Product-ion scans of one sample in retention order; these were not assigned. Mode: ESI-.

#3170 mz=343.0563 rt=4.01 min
283.273 24
207.034 24
197.050 24
185.055 100
183.034 24
153.069 24
123.056 61
91.021 49
89.025 24
82.029 12

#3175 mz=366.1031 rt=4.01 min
211.077 20
210.078 20
192.045 100
185.061 20
180.050 40
137.050 20
111.039 40
110.898 20
89.022 60
59.017 20

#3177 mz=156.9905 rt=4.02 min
59.016 100

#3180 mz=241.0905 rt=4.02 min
91.023 3
89.026 100
43.019 4

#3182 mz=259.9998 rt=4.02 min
132.006 10
111.033 5
111.028 15
89.023 100
43.016 5

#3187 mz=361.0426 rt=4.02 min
231.038 12
199.071 20
187.073 16
185.057 100
123.059 23
113.075 12
111.055 9
100.002 12
89.025 39
74.023 12

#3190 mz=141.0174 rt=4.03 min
59.016 100

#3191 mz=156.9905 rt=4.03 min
59.014 100

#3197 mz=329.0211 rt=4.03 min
201.120 4
197.060 5
185.057 100
171.018 4
167.040 5
153.069 6
123.059 30
100.006 29
89.022 25
74.027 8

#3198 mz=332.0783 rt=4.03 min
186.056 17
185.059 100
171.007 17
167.043 17
123.052 17
114.078 9
100.005 34
91.025 72
89.022 26
89.001 9

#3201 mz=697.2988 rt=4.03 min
600.316 7
599.315 100
419.252 5
315.051 5
283.264 6

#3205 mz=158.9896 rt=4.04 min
61.019 8
59.013 100

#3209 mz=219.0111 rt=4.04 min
91.027 3
89.023 100
43.018 6

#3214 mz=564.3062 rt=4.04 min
564.314 99
546.292 28
546.279 42
535.287 28
534.289 100
185.057 14
174.082 14
144.076 14
132.944 14
89.027 14

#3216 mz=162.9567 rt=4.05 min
89.027 100
43.018 40

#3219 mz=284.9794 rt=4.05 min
89.025 100

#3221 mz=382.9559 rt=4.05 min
89.023 100

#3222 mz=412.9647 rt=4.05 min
217.005 16
89.023 100

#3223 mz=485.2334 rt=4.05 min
455.213 18
358.182 18
298.157 18
298.140 18
270.141 26
217.001 26
188.996 9
130.060 9
89.021 100
59.015 9

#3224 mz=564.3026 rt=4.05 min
534.302 100
322.926 34
258.111 23
223.012 23
192.055 23
186.992 23
158.992 23
156.996 23
144.081 23
89.022 23

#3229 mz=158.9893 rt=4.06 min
61.018 4
59.015 100

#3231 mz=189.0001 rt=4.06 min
91.027 6
89.026 100
59.013 4
43.018 18
41.003 4

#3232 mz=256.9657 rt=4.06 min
59.013 100

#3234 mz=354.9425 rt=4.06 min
158.989 3
156.986 18
59.014 100

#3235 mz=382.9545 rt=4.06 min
89.023 100

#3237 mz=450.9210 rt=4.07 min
156.991 100
59.013 52

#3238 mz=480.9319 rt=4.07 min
187.000 48
156.991 24
89.023 100
59.015 4

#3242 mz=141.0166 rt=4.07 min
59.016 100

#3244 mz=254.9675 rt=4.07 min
59.014 100

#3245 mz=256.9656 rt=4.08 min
59.014 100

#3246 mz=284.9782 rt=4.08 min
89.024 100
59.015 5

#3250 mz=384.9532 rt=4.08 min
222.943 6
187.000 3
156.990 15
91.027 3
89.026 100
59.013 52

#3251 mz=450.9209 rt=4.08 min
156.991 100
59.014 64

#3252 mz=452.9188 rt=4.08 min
158.989 15
156.991 100
59.013 48

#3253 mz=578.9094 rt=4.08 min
187.000 100
158.991 5
156.990 36
89.025 53
59.016 8

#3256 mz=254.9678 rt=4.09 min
59.014 100

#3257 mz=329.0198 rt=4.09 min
187.108 15
185.059 74
167.042 8
153.078 8
153.065 12
132.949 35
123.055 36
100.006 19
74.026 12
59.016 100

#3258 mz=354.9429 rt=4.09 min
156.988 9
59.013 100

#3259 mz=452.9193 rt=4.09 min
158.987 26
156.990 100
59.013 71

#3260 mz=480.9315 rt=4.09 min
187.000 54
158.992 6
156.990 14
89.022 100
59.017 4

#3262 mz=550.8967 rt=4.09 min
254.974 4
158.987 21
156.990 100
59.014 13

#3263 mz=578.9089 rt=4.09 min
187.000 100
156.993 40
89.025 61

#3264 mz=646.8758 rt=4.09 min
352.939 12
254.967 21
186.994 7
156.991 100
59.016 7

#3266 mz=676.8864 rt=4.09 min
382.965 5
382.943 6
352.945 4
284.977 12
254.967 6
187.000 100
158.989 6
156.991 52
89.024 16

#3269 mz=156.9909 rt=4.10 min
59.014 100

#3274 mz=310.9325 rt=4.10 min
213.187 4
164.073 43
147.043 100
103.057 17
90.026 8
89.028 22
72.007 14
59.013 8

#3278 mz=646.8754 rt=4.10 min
571.282 20
352.942 11
254.972 21
156.993 100
59.012 5

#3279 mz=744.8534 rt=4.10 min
571.316 4
571.279 7
450.919 11
352.947 61
254.963 28
156.993 100

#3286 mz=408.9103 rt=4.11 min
164.071 100
156.991 6
152.996 4
147.043 26
103.050 4
89.024 4
72.007 4
59.012 11

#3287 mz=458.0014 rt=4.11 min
262.048 5
164.071 100
156.990 3
147.041 5
59.014 9

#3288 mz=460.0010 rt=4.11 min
262.052 6
165.072 6
164.069 100
147.043 5

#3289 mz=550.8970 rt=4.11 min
254.965 3
164.071 13
158.987 23
158.000 3
156.991 100
59.013 18

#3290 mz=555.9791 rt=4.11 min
262.048 51
165.072 4
164.071 100
156.990 47
59.016 4

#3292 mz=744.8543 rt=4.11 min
450.928 9
352.945 39
262.052 5
254.965 23
158.984 3
156.991 100

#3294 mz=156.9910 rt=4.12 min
59.016 100

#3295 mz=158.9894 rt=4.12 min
61.018 5
59.014 100

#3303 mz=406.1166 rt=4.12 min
241.037 16
203.080 65
164.073 100
159.097 5
147.043 33
116.051 18
103.059 5
89.022 5
74.026 4
72.013 7

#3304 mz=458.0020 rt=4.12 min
262.052 4
164.071 100
147.046 6
59.013 7

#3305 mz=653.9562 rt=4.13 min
360.028 4
262.050 61
164.069 100
156.988 30
147.046 3

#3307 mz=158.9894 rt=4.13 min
61.022 8
59.015 100

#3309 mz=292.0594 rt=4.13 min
164.073 40
147.045 46
103.056 7
89.022 100
72.012 7
43.021 3

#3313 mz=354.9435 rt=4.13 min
158.991 3
156.993 14
59.013 100

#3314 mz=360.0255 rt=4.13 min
164.069 100
147.043 17
103.053 4
72.008 4
59.013 5

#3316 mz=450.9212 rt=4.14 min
164.068 5
156.991 100
59.014 59

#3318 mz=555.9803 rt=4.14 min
262.047 68
164.069 100
156.989 35
59.015 11

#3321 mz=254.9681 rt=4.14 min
59.014 100

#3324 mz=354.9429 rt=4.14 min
156.989 10
89.025 4
59.013 100

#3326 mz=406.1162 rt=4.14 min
241.039 7
203.084 33
164.069 100
147.046 27
116.053 6
103.053 3
72.007 3

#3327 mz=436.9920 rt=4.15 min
242.039 4
241.037 100
203.086 4
164.071 7
59.013 6

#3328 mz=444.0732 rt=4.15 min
241.041 100
164.069 7
130.066 3

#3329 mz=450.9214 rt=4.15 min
156.991 100
59.014 80

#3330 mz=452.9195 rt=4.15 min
158.990 19
156.989 100
59.015 65

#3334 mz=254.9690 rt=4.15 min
59.014 100

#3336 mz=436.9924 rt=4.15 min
241.034 100
156.989 42
142.977 4
141.013 4
59.016 48

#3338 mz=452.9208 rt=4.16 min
241.041 3
158.990 25
156.989 100
59.014 85

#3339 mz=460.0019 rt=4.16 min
165.079 7
164.071 100
158.989 6
156.989 24
147.050 3
59.015 8

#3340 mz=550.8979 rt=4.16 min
164.075 10
158.989 28
156.991 100
59.015 21

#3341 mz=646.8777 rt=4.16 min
352.942 11
254.969 16
156.989 100
59.014 5

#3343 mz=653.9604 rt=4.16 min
360.022 5
262.047 100
254.969 4
164.073 56
156.991 56
59.014 4

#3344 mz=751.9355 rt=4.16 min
458.005 29
360.025 18
352.942 10
262.050 100
254.967 6
164.069 20
156.989 33

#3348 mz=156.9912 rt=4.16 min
59.014 100

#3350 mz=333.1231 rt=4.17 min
164.071 80
147.044 100
130.089 19
103.054 28
72.007 8

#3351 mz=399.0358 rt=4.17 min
241.036 100
203.084 69
164.073 5
142.066 4
130.063 5
116.048 4
59.013 4

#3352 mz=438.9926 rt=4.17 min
243.039 31
242.039 6
241.036 100
203.080 63

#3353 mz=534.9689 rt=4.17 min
339.014 14
242.041 4
241.036 100
156.986 6
142.972 4
141.014 3
59.015 4

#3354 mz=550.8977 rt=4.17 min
158.988 30
156.991 100
59.015 23

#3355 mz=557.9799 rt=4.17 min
264.048 15
262.049 46
166.077 3
165.071 4
164.073 100
158.990 16
156.991 58
59.014 10

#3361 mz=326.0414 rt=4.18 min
130.085 100
59.014 6

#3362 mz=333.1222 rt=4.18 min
164.069 100
147.048 38
130.089 86
103.054 8
72.011 11

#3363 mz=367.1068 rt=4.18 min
164.071 100
147.046 49
130.087 13
103.053 6
72.012 4

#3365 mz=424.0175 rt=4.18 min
241.034 7
228.061 6
203.082 4
156.989 4
130.087 100
59.014 9

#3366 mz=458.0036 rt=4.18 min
262.047 4
164.071 100
147.046 6
130.087 10
59.015 6

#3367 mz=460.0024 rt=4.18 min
262.049 3
164.071 100
147.043 6
59.016 4

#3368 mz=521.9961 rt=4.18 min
228.061 76
164.071 11
156.991 29
130.089 100
59.016 12

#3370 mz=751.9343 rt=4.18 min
457.999 27
360.027 21
354.937 9
352.946 21
262.047 100
254.962 11
164.071 9
156.991 47

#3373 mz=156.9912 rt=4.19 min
59.016 100

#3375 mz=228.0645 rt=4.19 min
130.087 100
59.016 3

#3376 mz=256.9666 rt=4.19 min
130.085 27
61.017 4
59.013 100

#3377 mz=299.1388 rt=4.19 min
130.087 100
59.014 4

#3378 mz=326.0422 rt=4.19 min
130.087 100
59.013 7

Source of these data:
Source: Homo sapiens
Mass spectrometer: ABI Sciex 6600 TripleTOF
Material: Cultured cells
Genotype: circLARP2 knockout
Strain: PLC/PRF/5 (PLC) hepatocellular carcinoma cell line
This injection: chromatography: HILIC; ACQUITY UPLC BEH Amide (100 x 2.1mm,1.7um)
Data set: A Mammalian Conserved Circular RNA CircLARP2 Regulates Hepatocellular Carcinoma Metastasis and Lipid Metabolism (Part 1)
